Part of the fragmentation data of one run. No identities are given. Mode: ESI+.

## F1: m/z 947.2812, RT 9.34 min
59.0626=4.9, 100.1149=1.0, 783.6103=0.7, 862.6135=2.9, 887.4460=1.4, 947.2831=100.0

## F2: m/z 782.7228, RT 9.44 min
88.0769=16.2, 88.1134=29.1, 184.0730=100.0, 599.5046=12.0, 723.4661=4.2, 723.4982=11.5
747.6221=8.2, 780.0395=4.8

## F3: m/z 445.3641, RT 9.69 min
81.0696=21.8, 85.1084=5.6, 95.0880=29.5, 100.1136=36.3, 111.1191=25.5, 121.1004=20.0
137.0567=21.2, 137.0658=21.2, 139.0683=14.3, 151.0708=14.9, 167.0743=31.3, 185.1179=41.1
193.0838=42.0, 203.1066=34.5, 231.1724=36.8, 235.1313=18.5, 263.2040=9.8, 275.1086=40.1
289.2787=51.4, 385.3511=23.7, 386.2202=35.6, 403.3679=12.1, 417.3672=92.6, 417.3960=24.7
427.3430=100.0

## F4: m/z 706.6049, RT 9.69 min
119.0858=1.5, 123.1166=1.2, 135.1221=1.9, 147.1126=2.8, 149.1264=1.0, 149.1377=1.5
161.1333=2.7, 175.1480=2.0, 179.1778=1.1, 184.0720=2.6, 201.1626=1.6, 203.1783=3.1
205.1971=3.5, 215.1827=3.4, 217.1887=1.6, 243.2098=4.5, 257.2246=5.1, 273.2565=2.7
287.2736=4.2, 297.2620=1.9, 303.2293=3.5, 321.2434=2.5, 367.3338=16.8, 369.3513=100.0
385.3483=6.1, 629.5256=3.1, 671.5764=16.4, 689.5801=2.2, 689.5984=6.1, 689.7184=2.2
706.6115=51.9

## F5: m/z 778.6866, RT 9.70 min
193.0156=1.4, 221.0475=6.6, 237.0429=1.1, 461.2892=2.8, 473.3303=12.0, 479.4105=6.5
481.4273=15.8, 489.3305=1.4, 491.3388=1.4, 491.4048=3.3, 493.4248=2.4, 495.4424=1.6
505.4244=6.3, 507.4402=2.9, 519.4399=5.2, 521.4548=5.3, 522.5248=9.5, 533.4526=3.5
535.4698=1.4, 540.5393=3.7, 547.4739=2.5, 561.4881=5.9, 563.4995=2.7, 575.5062=4.0
577.5247=2.2, 589.5183=4.3, 591.5345=1.2, 603.5344=1.6, 713.5687=1.5, 725.6118=3.0
743.6201=38.8, 760.6584=1.2, 760.7553=3.7, 761.5999=1.2, 761.6315=2.9, 778.6826=100.0

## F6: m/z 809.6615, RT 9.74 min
59.0632=2.0, 184.0726=1.9, 531.4489=0.6, 549.4669=0.5, 626.5261=1.8, 626.5887=0.9
750.4967=0.5, 750.5173=0.9, 750.5800=0.7, 758.5865=1.3, 774.6238=1.2, 809.6578=100.0

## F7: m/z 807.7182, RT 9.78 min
59.0632=10.2, 184.0733=3.5, 185.0748=0.6, 624.5295=0.5, 771.6422=0.5, 772.6902=0.8
805.1354=1.5, 807.7142=100.0

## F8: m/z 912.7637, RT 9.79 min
88.0772=1.4, 88.1130=1.4, 100.1126=1.2, 339.2862=1.3, 575.4987=2.4, 577.5168=4.0
591.5013=0.8, 599.5010=2.4, 601.5156=41.4, 603.5314=38.5, 613.4781=3.5, 615.4973=1.9
625.5188=3.2, 877.7252=0.9, 895.7310=16.6, 912.7640=100.0

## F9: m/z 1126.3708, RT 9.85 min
88.0789=13.9, 88.1131=100.0, 89.1200=10.0, 824.6835=3.6, 874.6937=3.7, 950.7645=3.9

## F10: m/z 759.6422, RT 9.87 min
184.0731=35.9, 185.0755=4.9, 759.6407=100.0

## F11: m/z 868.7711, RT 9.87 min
201.1638=1.9, 203.1798=4.4, 267.2122=2.5, 269.2259=4.6, 285.2361=8.7, 287.2369=8.4
311.2582=3.1, 313.2751=3.6, 337.2706=6.0, 339.2895=5.3, 521.4564=5.4, 545.4567=3.2
547.4714=100.0, 549.4876=53.5, 569.4544=20.3, 571.4702=36.2, 573.4838=14.1, 575.5020=14.1
595.4702=15.9, 597.4864=16.3, 599.5021=13.8, 601.5167=43.5, 603.5294=4.4, 623.4996=26.7
625.5183=8.1, 833.7005=5.8, 851.7097=46.3

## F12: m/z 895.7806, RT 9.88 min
203.1803=3.9, 269.2265=4.5, 287.2364=7.0, 288.2412=3.9, 311.2590=6.1, 312.2609=3.2
337.2737=9.5, 338.2766=4.8, 339.2892=2.4, 547.4686=3.6, 548.4752=5.3, 573.4866=60.4
574.4905=100.0, 575.5004=4.4, 576.5062=7.4, 595.4698=7.9, 596.4731=15.7, 597.4857=25.7
598.4899=60.5, 599.5035=20.0, 600.5056=38.5, 601.5172=11.0, 602.5200=22.0, 623.4995=14.7
624.5063=31.3, 650.5220=4.6, 860.7191=9.3, 878.7286=84.4, 892.8914=2.8

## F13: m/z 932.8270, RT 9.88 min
88.0770=8.0, 88.1130=19.6, 100.1138=2.7, 599.5060=5.8, 623.5049=2.7, 631.5336=4.9
635.5052=6.5, 833.8195=3.3, 847.6832=4.2, 849.7043=6.0, 850.6938=100.0, 874.6725=2.9
874.7136=3.7, 914.8124=3.6, 915.7441=13.7, 915.8511=6.2, 929.8201=7.1

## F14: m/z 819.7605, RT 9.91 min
261.2209=7.2, 262.2238=4.2, 285.2432=3.9, 313.2757=6.3, 314.2796=3.8, 496.4456=4.2
517.4251=5.4, 518.4268=6.0, 519.4387=23.8, 520.4423=43.4, 521.4545=34.3, 522.4585=61.4
523.4713=48.1, 524.4744=90.2, 545.4537=43.0, 546.4588=100.0, 547.4698=15.8, 548.4746=31.8
549.4882=4.6, 550.4886=13.5, 573.4861=34.5, 574.4918=76.7, 575.5012=34.2, 576.5037=81.2
577.5161=6.7, 578.5192=21.4, 601.5187=8.0, 602.5182=25.7, 603.5337=9.1, 604.5367=31.0
784.6879=14.9, 802.6970=43.4, 817.1063=3.5

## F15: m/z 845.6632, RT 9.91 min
211.2058=1.2, 245.2251=1.3, 261.2206=3.2, 262.2228=1.6, 263.2354=3.6, 264.2411=1.6
285.2416=1.7, 337.2740=1.4, 338.2763=1.1, 522.4611=1.1, 545.4550=12.7, 546.4576=22.8
547.4711=64.9, 548.4736=100.0, 549.4860=16.7, 550.4899=29.2, 571.4720=8.9, 572.4742=18.9
573.4861=17.0, 574.4897=32.9, 575.5031=3.4, 576.5044=8.3, 599.5015=34.0, 600.5051=77.6
601.5165=4.9, 602.5211=13.0, 810.7055=8.7, 827.7097=1.3, 828.7134=62.2, 843.0349=2.4

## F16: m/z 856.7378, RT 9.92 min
184.0714=0.5, 221.1892=1.0, 264.2683=1.1, 269.2244=0.6, 287.2382=0.9, 337.2783=0.7
339.2884=1.2, 523.4638=0.5, 535.4677=11.7, 537.4847=1.0, 547.4686=0.7, 557.4570=3.6
558.5599=1.3, 559.4691=5.6, 561.4838=3.5, 563.4985=1.7, 571.4685=1.8, 575.5020=1.1
583.4685=1.4, 585.4844=1.8, 589.5167=1.1, 597.4881=3.0, 599.5037=6.1, 601.5175=33.0
611.4991=0.6, 617.5143=0.5, 761.5056=1.0, 791.5434=1.1, 821.7047=0.6, 838.7968=6.4
839.7075=7.9, 849.6911=1.0, 856.7366=100.0

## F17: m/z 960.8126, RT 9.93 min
88.0775=1.3, 88.1137=2.7, 299.1940=0.8, 369.3475=2.1, 577.5208=0.7, 614.4833=1.4
640.5040=1.5, 673.4921=1.2, 875.7048=60.9, 876.6974=1.0, 878.7221=3.0, 900.6744=1.1
900.7076=3.2, 902.6975=0.8, 902.7267=1.0, 916.6918=2.3, 925.7614=2.0, 925.7927=4.9
943.7652=1.9, 943.8033=2.1, 943.8276=0.8, 949.7372=3.0, 960.8268=100.0

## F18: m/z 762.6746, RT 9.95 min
83.0874=0.7, 100.1131=12.5, 184.0724=9.8, 185.0760=0.8, 369.3508=1.7, 492.3514=0.7
663.4492=0.7, 762.6714=100.0

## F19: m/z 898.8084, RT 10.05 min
243.2087=2.6, 261.2210=4.6, 262.2251=3.4, 263.2351=2.9, 337.2740=4.0, 338.2764=3.8
339.2880=5.1, 340.2921=3.6, 549.4820=2.4, 550.4874=2.5, 551.4943=2.1, 573.4866=2.3
574.4902=4.1, 575.4974=6.9, 576.5050=10.2, 577.5089=10.3, 597.4872=12.5, 598.4913=42.6
599.4957=68.6, 600.5070=61.5, 601.5115=90.9, 602.5210=58.3, 603.5249=63.9, 604.5369=3.7
605.5412=4.4, 624.5083=5.1, 625.5070=9.4, 626.5246=3.2, 627.5261=4.5, 863.7357=12.3
880.7388=2.4, 881.7496=100.0, 895.8983=3.9

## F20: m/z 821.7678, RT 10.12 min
211.2060=1.8, 263.2376=2.3, 313.2736=3.1, 314.2766=2.3, 519.4426=4.8, 520.4430=9.1
521.4558=17.7, 522.4592=26.9, 523.4711=44.8, 524.4755=83.1, 547.4720=48.4, 548.4756=100.0
549.4866=11.7, 550.4886=24.6, 551.5018=5.6, 552.5054=13.7, 575.5013=30.0, 576.5058=72.5
577.5166=16.6, 578.5217=37.9, 603.5308=3.7, 604.5354=13.0, 606.5522=2.2, 804.7132=5.3
819.1268=2.7

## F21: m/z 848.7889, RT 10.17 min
261.2213=3.3, 262.2253=3.1, 313.2732=3.9, 314.2743=4.4, 546.4522=2.8, 547.4704=7.5
548.4768=14.6, 549.4801=25.1, 550.4915=26.2, 551.4976=50.5, 552.5061=43.5, 553.5094=45.7
573.4884=17.9, 574.4904=71.2, 575.4956=100.0, 576.5049=24.9, 577.5114=30.2, 578.5226=5.4
579.5271=6.6, 602.5201=6.3, 603.5247=10.8, 604.5397=5.8, 605.5369=7.8, 813.7217=10.2
831.7307=25.7

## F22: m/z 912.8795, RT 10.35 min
264.2670=11.1, 339.2921=1.4, 563.5034=6.2, 565.5197=2.7, 566.5335=1.5, 575.4932=1.8
577.5117=4.1, 589.5202=11.9, 591.5300=8.7, 599.4974=12.0, 601.5149=9.8, 607.8343=1.4
607.8644=4.5, 608.8587=36.4, 609.8671=40.6, 610.8707=30.5, 611.8814=22.0, 612.6087=16.0
612.8846=13.8, 613.5176=16.7, 613.8915=5.7, 615.5312=39.6, 617.5477=3.6, 625.5198=10.6
627.5356=4.2, 630.6171=4.2, 632.6276=3.6, 632.6491=1.4, 639.5312=6.5, 648.6177=1.8
650.6307=1.6, 653.5378=2.9, 653.5585=2.0, 877.7693=2.3, 894.8597=100.0, 895.7709=26.0

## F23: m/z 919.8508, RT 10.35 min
88.0768=2.0, 88.1133=5.4, 612.8882=2.5, 613.8896=47.8, 614.8937=100.0, 615.8957=12.7

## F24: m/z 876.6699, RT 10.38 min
239.2377=1.1, 240.2409=1.0, 245.2273=1.2, 263.2376=3.4, 264.2407=2.7, 265.2512=2.4
266.2570=1.4, 313.2748=1.6, 314.2784=1.7, 339.2914=1.5, 340.2944=1.4, 552.5062=1.4
553.5103=1.0, 574.4950=2.2, 575.5038=31.0, 576.5068=87.5, 577.5121=99.8, 578.5225=82.9
579.5259=81.2, 580.5389=1.0, 601.5202=26.6, 602.5231=89.9, 603.5265=100.0, 604.5385=6.5
605.5421=7.6, 841.7570=5.2, 858.7608=1.5, 859.7672=30.4, 873.9898=2.9

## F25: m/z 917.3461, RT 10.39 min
610.8671=1.8, 610.9265=1.0, 611.8794=22.2, 612.8834=100.0, 613.8901=77.4, 614.8947=13.7
615.8950=1.0, 914.4113=2.1, 917.3418=99.6

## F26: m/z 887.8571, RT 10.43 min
264.2690=3.7, 287.2328=5.1, 288.2385=3.5, 565.5171=29.3, 566.5182=42.6, 578.5153=3.8
586.4963=3.7, 587.5007=39.1, 588.5068=85.1, 589.5169=46.4, 590.5187=100.0, 599.5137=3.9
600.5067=11.7, 601.5175=39.8, 602.5211=76.9, 602.5856=5.0, 603.5902=11.0, 604.6043=5.0
605.6024=12.7, 613.5172=5.6, 614.5222=10.7, 628.5294=5.6, 630.6143=6.4, 631.6212=10.6
852.7589=4.8, 869.8500=23.4, 870.7584=31.2

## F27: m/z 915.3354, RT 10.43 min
577.5208=1.0, 591.5425=0.5, 592.5316=0.6, 593.5416=0.9, 599.5017=1.5, 601.5182=1.8
603.5295=2.2, 605.5488=0.7, 609.8723=3.2, 610.8718=31.5, 611.8759=37.5, 612.8856=21.9
613.8895=7.2, 614.8831=0.8, 615.5253=1.0, 615.6264=0.7, 617.5453=0.7, 627.5330=1.2
632.6285=1.2, 883.7786=1.2, 896.8712=2.5, 897.7725=0.7, 900.8087=0.6, 915.3315=100.0

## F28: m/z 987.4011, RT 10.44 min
88.0774=3.0, 88.1131=5.6, 102.1288=0.6, 116.1454=0.8, 604.6002=0.7, 881.7731=0.5
899.8657=1.1, 905.7501=13.0, 905.7919=0.6, 984.3199=1.1, 987.4120=100.0

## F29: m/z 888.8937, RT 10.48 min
245.2260=1.6, 253.2524=1.0, 263.2376=4.5, 265.2521=2.8, 327.2898=2.4, 339.2897=2.6
563.5025=1.4, 565.5175=1.1, 575.5032=19.4, 577.5178=5.7, 587.5032=12.5, 589.5171=100.0
591.5325=88.4, 601.5175=90.8, 603.5334=36.7, 605.5479=1.2, 606.6180=2.5, 615.5345=26.3
617.5477=3.1, 629.5499=1.7, 853.7628=4.3, 870.8614=1.3, 871.7747=25.4, 885.9574=3.2

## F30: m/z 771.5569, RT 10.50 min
135.1168=1.0, 147.1177=0.6, 161.1323=1.3, 175.1473=1.6, 343.1935=37.7, 369.3490=12.0
403.2103=0.6, 403.2241=1.6, 771.5557=100.0

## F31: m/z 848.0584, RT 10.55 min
547.5134=31.8, 549.4868=31.8, 550.4848=15.9, 550.5195=63.7, 551.5017=47.9, 574.4706=16.3
574.5974=32.6, 575.4785=24.4, 602.5120=100.0, 830.7738=78.3

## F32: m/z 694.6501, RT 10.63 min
253.2570=1.6, 369.3500=1.4, 370.3530=4.0, 371.3519=1.6, 407.2562=1.8, 577.7039=1.6
579.5323=97.3, 677.5056=1.6, 694.6459=100.0

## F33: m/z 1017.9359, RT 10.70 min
102.1287=1.5, 135.1168=0.6, 147.1161=0.8, 161.1327=0.9, 175.1472=0.6, 179.1785=0.6
229.1978=0.5, 233.2273=0.9, 243.2099=1.0, 369.3515=32.5, 579.5333=0.7, 635.6489=0.9
636.6533=1.2, 647.5669=0.8, 649.5744=1.1, 729.6522=0.6, 737.6760=0.6, 858.7615=0.8
859.7578=2.2, 882.7600=0.5, 883.7808=1.5, 900.9028=0.5, 912.9070=0.6, 916.8990=0.7
917.9066=1.8, 918.9049=8.4, 930.8070=0.8, 930.9305=0.7, 935.7880=1.5, 957.7227=4.6
959.7928=4.2, 1014.6520=0.5, 1017.9260=100.0

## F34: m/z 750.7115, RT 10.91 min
55.0562=0.6, 83.0872=1.7, 88.1131=2.3, 100.1135=37.6, 321.2097=1.1, 369.3538=2.3
370.3574=2.1, 381.2335=0.7, 715.5703=0.6, 748.2901=0.6, 750.7075=100.0

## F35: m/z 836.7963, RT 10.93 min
184.0765=1.2, 535.5101=3.2, 537.5241=63.0, 549.4854=3.9, 551.4993=2.6, 551.5173=1.7
563.5389=100.0, 565.5555=14.7, 577.5187=16.1, 579.5368=3.0, 591.5700=1.6, 777.5822=1.3
819.7814=12.4, 836.8065=65.5

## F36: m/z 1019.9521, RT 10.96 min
100.1139=0.5, 147.1190=0.5, 161.1296=1.1, 243.2123=0.6, 257.2288=0.8, 259.2440=0.5
287.2720=0.8, 369.3519=31.7, 370.3539=1.4, 649.5756=0.6, 698.5862=0.7, 737.6847=2.2
737.7137=0.5, 885.7962=1.2, 912.7896=0.5, 937.8161=13.6, 959.7589=0.9, 959.8402=0.6
961.7892=0.7, 961.8344=1.1, 987.8978=0.8, 1002.7343=0.8, 1016.7377=1.2, 1019.9446=100.0

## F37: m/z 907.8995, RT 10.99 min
265.2529=1.2, 267.2693=1.0, 577.5186=6.7, 578.5227=11.8, 579.5341=2.0, 580.5392=3.8
605.5497=67.7, 606.5533=100.0, 607.5662=40.9, 608.5684=69.3, 633.5814=6.7, 634.5853=15.8
890.8242=3.8, 904.9486=2.3

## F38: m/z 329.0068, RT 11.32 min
80.9731=3.1, 88.0764=1.0, 88.1106=3.1, 98.9853=88.9, 102.1266=0.9, 104.9999=1.2
112.9624=1.3, 128.9539=2.1, 131.0489=2.1, 157.0945=2.3, 174.9912=40.9, 176.9884=16.6
181.0506=3.3, 183.9913=1.2, 199.1481=1.3, 224.9465=0.9, 224.9745=4.5, 225.0460=0.9
247.0077=3.3, 247.0222=1.4, 251.0003=26.2, 252.9953=42.7, 260.9886=1.0, 262.9837=4.4
268.9850=1.5, 269.0371=1.0, 269.0797=4.0, 285.0155=3.1, 311.1550=2.1, 311.2023=1.1
329.0060=100.0

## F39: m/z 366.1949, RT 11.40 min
84.0814=1.5, 88.0788=2.6, 88.1132=36.1, 139.0105=1.0, 181.0577=1.3, 181.0701=1.0
201.0464=10.0, 223.0707=1.1, 223.1093=3.7, 240.1309=1.4, 244.8938=1.2, 265.1243=1.4
278.2042=1.2, 278.2261=1.2, 279.0928=100.0, 282.1861=1.8, 324.1492=3.4, 324.1860=1.0
331.9407=1.4, 348.9672=1.0, 366.1966=22.8

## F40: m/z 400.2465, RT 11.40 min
74.1011=5.3, 88.0768=13.3, 88.1133=100.0, 100.1116=1.7, 102.1328=1.4, 165.0898=1.2
220.9191=1.7, 235.9381=1.0, 270.9805=1.5, 271.1463=3.1, 271.1623=2.4, 295.9492=1.6
312.1876=1.2, 313.1409=1.2, 339.9347=1.3, 339.9641=2.1, 339.9849=1.3, 381.9230=4.0
383.1901=1.8, 383.2410=1.8, 383.2743=3.1, 400.2470=43.0

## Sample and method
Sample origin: Homo sapiens
Method: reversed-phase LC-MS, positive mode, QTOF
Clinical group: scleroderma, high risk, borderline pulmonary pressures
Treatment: peak exercise
Material: plasma
Project: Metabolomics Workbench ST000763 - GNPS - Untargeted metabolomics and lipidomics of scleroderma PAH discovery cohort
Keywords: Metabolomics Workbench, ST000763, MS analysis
